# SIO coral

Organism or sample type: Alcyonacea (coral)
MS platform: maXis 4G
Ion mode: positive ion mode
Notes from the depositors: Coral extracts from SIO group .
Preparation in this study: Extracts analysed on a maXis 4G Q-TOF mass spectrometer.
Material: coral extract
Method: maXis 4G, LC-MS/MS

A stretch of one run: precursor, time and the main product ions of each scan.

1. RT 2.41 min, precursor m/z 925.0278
major (over 50%): m/z 922.0128
moderate (15 to 50%): m/z 923.0181 921.9341 789.9871
minor (up to 15%): m/z 923.2584 923.1351 921.8713 791.0050 678.1047 677.9865

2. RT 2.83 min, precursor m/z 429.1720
major (over 50%): m/z 429.1717
minor (up to 15%): m/z 318.0446 239.0875 227.1230 218.1079 217.1044 213.0724 205.1252 177.0142 155.0567 140.0633 127.0762

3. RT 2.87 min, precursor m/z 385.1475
major (over 50%): m/z 205.1304
minor (up to 15%): m/z 373.1200 326.9823 325.1119 223.1387 206.1373 184.1547 183.1516 172.9920 156.1405 151.0767 146.0596 136.9743

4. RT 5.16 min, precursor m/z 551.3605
major (over 50%): m/z 551.3601 331.1779 313.1673
moderate (15 to 50%): m/z 299.1524 295.1563 281.1399 263.1292
minor (up to 15%): m/z 355.2076 332.1792 322.1670 317.1593 314.1727 314.1293 313.3563 313.1252 300.1573 296.1541 282.1440 273.1325 269.1338 264.1362 263.1769 259.0194 256.1620 253.1392 205.0368 146.9659 104.9984

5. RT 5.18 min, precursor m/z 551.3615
major (over 50%): m/z 551.3606 331.1806 313.1669 281.1397
moderate (15 to 50%): m/z 314.1714 299.1527 295.1567 263.1306
minor (up to 15%): m/z 525.9909 490.2107 354.1911 332.1794 315.1690 301.1690 300.1568 296.1591 282.1419 281.2105 279.1925 269.1444 267.1297 265.1438 264.1316 251.1365 211.1006 194.0526 141.0209 123.0087

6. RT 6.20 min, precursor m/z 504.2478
major (over 50%): m/z 504.2480
minor (up to 15%): m/z 452.2272 444.2330 168.0352 121.0631

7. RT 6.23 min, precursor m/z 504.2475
major (over 50%): m/z 504.2472
minor (up to 15%): m/z 446.2220 445.2372 444.2319 398.1579

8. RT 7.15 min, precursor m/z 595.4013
major (over 50%): m/z 335.1892 317.1786
moderate (15 to 50%): m/z 336.1949 318.1815
minor (up to 15%): m/z 593.2751 459.2218 360.1996 358.1992 353.1975 337.1908 335.1313 321.1755 319.1857

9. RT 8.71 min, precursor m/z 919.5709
major (over 50%): m/z 789.9852 485.2457 173.0447
moderate (15 to 50%): m/z 790.9975 261.2265

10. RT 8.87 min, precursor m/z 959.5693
major (over 50%): m/z 959.5701
moderate (15 to 50%): m/z 537.3004
minor (up to 15%): m/z 957.5284 808.5923 766.6071 538.3069 423.2639 387.2502 354.2689 353.2702 353.2372 277.1392 262.2246 259.2084 246.1077 205.1594 164.0296 159.1149 145.1015

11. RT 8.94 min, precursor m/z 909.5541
major (over 50%): m/z 909.5542
moderate (15 to 50%): m/z 537.3033
minor (up to 15%): m/z 905.5516 557.3065 374.2652 367.1747 354.2737 353.2617 262.2257 211.2067 173.1304

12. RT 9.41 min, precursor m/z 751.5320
major (over 50%): m/z 413.2654
moderate (15 to 50%): m/z 414.2677 301.1432
minor (up to 15%): m/z 590.4865 589.4799 587.4536 416.2793 415.2705 360.3184 314.2793 313.2767 285.2035 259.2063 189.0162 161.1298 155.1130 149.1346
